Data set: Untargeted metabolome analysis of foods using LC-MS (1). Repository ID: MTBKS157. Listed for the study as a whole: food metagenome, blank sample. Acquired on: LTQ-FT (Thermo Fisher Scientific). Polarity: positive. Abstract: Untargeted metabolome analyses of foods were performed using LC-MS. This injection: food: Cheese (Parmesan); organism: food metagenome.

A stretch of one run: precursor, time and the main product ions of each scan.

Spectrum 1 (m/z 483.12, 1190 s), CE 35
s [20-100%]: 264.03.

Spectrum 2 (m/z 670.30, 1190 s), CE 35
s [20-100%]: 477.76	524.93	532.43	539.10	572.49	606.23	624.09	626.56	653.38. m [5-20%]: 215.20	430.28	451.13	456.93	495.34	505.46	521.02	533.45	651.32.

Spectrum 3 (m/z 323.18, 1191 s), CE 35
s [20-100%]: 132.23	173.94	192.07	193.95	223.12	259.34	279.13	305.08	306.28. m [5-20%]: 158.49	175.07	208.22	222.05	250.81	287.18. w [0-5%]: 267.95.

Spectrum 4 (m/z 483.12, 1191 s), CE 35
s [20-100%]: 264.04.

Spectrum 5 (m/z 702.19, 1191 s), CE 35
s [20-100%]: 483.14. m [5-20%]: 549.37	570.93	604.62	665.34. w [0-5%]: 361.37	465.19	633.46.

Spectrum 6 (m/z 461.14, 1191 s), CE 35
s [20-100%]: 242.04	243.16. m [5-20%]: 426.18	444.11.

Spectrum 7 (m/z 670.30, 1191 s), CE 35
s [20-100%]: 451.26	479.49	523.20	548.67	616.23	626.71.

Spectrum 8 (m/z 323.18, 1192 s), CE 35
s [20-100%]: 192.00	208.05	259.09	304.98	306.18. m [5-20%]: 132.07	139.93	165.90	186.04	193.90	207.28	209.20	252.00	257.34	277.17	287.28	288.39. w [0-5%]: 104.13	205.11	216.07	225.99	238.27	279.36.

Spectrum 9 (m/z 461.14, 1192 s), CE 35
s [20-100%]: 242.05	243.08. m [5-20%]: 372.19	425.87	444.05. w [0-5%]: 331.26	418.17	426.53.

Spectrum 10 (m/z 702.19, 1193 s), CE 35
s [20-100%]: 483.22	684.30. m [5-20%]: 570.22	604.47	666.34.

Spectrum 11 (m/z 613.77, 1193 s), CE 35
s [20-100%]: 394.32	569.26. m [5-20%]: 373.57	395.33	420.09	422.18	481.41	482.48	483.20	484.07	515.54. w [0-5%]: 265.22	378.37.

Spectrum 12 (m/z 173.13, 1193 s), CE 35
s [20-100%]: 85.87	112.99	127.07	131.05	132.00	152.09	155.15. m [5-20%]: 69.98	112.05	116.02	130.15	137.10	143.04	145.01	149.86	155.95. w [0-5%]: 115.21.

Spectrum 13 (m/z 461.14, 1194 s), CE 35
s [20-100%]: 242.10	243.01	426.18	444.36. m [5-20%]: 331.04	372.19	443.34. w [0-5%]: 418.14	425.29.

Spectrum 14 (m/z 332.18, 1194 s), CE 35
s [20-100%]: 132.03. m [5-20%]: 200.96	314.10. w [0-5%]: 269.15	285.93	287.87.

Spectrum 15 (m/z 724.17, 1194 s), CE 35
s [20-100%]: 270.96	502.07	505.10. m [5-20%]: 452.40	509.28	620.00	680.54	706.53. w [0-5%]: 415.11.

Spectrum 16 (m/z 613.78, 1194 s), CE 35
s [20-100%]: 394.21. m [5-20%]: 395.38	421.02	465.38	481.83	482.67	505.40	509.48. w [0-5%]: 292.11	372.95	421.94	446.28	595.15	596.40.

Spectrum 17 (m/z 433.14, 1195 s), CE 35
s [20-100%]: 150.60	242.02	286.12	301.33	302.32	389.05. m [5-20%]: 182.27	202.05	371.28	415.25. w [0-5%]: 204.08	214.01	387.61.

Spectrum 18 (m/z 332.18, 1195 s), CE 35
s [20-100%]: 132.09. m [5-20%]: 201.09	286.25	288.10	314.14. w [0-5%]: 229.23.

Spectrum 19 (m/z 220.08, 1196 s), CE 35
s [20-100%]: 184.04	201.91. m [5-20%]: 130.04	173.94. w [0-5%]: 173.30.

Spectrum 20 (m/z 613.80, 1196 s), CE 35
s [20-100%]: 394.22. m [5-20%]: 333.47	395.10	421.24	422.19	429.07	481.88	483.29	495.17	515.46	568.48	596.07. w [0-5%]: 301.36	372.03	462.97	494.10	523.40	569.33	577.25.

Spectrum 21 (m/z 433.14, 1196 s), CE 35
s [20-100%]: 242.14	301.17	302.28	389.15. m [5-20%]: 213.98	286.15	303.98	315.22	317.95	318.70. w [0-5%]: 226.16	414.50	415.17.

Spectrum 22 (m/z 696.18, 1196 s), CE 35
s [20-100%]: 477.35	505.31. m [5-20%]: 475.19	476.74	492.98	513.82	549.30	600.83	678.45. w [0-5%]: 290.27	314.29	651.29	679.51.

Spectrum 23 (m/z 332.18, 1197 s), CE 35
s [20-100%]: 132.01. m [5-20%]: 201.09	286.24. w [0-5%]: 288.06	314.32.

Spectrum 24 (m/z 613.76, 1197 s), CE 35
s [20-100%]: 394.14. m [5-20%]: 325.94	421.09	422.04	422.88	481.38	482.18	569.22	591.50	592.66. w [0-5%]: 394.79	486.70	507.99	518.49	578.04.

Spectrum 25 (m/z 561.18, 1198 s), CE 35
s [20-100%]: 340.15	460.31	471.26	489.31	543.29. m [5-20%]: 250.18	501.39	544.36. w [0-5%]: 244.12	341.06	358.14	472.65.

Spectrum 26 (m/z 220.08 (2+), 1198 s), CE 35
s [20-100%]: 183.99	201.91. m [5-20%]: 130.05	173.91.

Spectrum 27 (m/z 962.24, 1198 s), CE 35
s [20-100%]: 538.47	554.59	555.50	617.44	701.62	739.55	757.25	771.41	779.50	846.76	864.56	892.25	943.48	944.17. m [5-20%]: 441.25	899.68.

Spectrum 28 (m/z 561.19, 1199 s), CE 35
s [20-100%]: 340.20	460.20	471.32	489.36	543.27. m [5-20%]: 358.23. w [0-5%]: 244.15	250.04	501.27.

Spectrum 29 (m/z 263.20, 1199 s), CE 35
s [20-100%]: 132.03	135.10	199.12	222.01	245.09. m [5-20%]: 110.05	147.93	160.03	166.09	167.04	189.14	216.71	227.13	233.38	235.22	246.03. w [0-5%]: 149.88	174.09	218.34	228.14.

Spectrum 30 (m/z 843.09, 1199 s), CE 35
s [20-100%]: 493.35	516.20	623.67	651.18	668.06	712.58. m [5-20%]: 281.50	601.46.

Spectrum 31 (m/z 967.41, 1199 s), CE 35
s [20-100%]: 377.38	603.60	667.42	711.32	783.79	835.29	836.36	837.41	895.83	949.72	950.68.

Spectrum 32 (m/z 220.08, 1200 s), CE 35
s [20-100%]: 183.96	201.93. m [5-20%]: 129.92	173.77.

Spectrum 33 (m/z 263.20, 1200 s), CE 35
s [20-100%]: 131.89	150.09	166.04	199.20	222.01	245.15. m [5-20%]: 135.03	149.13	157.06	163.07	172.85	197.00	203.05	218.36. w [0-5%]: 117.99	177.85	221.05.

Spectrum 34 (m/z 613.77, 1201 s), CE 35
s [20-100%]: 393.99	481.57	482.29	499.11	594.90. m [5-20%]: 260.11	395.30	422.36	446.46	447.43	460.48	476.87	485.38	494.20	497.41	503.15	517.47	518.65	530.75	554.92	556.33	568.88	574.98	576.78	577.74	596.15. w [0-5%]: 463.36	492.87	498.49	551.24.

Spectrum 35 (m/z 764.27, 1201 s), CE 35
s [20-100%]: 543.28. m [5-20%]: 453.28	663.30	692.37	746.46. w [0-5%]: 561.13.

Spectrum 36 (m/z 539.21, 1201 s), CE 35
s [20-100%]: 318.20	521.17. m [5-20%]: 228.06	335.83	407.89	520.50. w [0-5%]: 301.19	430.82	437.27	494.14	503.68.

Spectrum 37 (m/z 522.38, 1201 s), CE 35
s [20-100%]: 391.23	402.91	404.35	421.98	432.27	433.13	505.30	514.41. m [5-20%]: 162.23	301.53	303.12	372.17	394.13	403.51	405.32	436.91	459.49. w [0-5%]: 282.08	407.77.

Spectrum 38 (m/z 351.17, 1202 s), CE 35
s [20-100%]: 220.10. w [0-5%]: 132.02.

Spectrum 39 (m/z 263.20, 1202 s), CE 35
s [20-100%]: 132.00. m [5-20%]: 134.98	222.07	244.84	245.75. w [0-5%]: 148.09.

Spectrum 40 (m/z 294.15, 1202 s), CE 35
s [20-100%]: 276.13. m [5-20%]: 144.01.
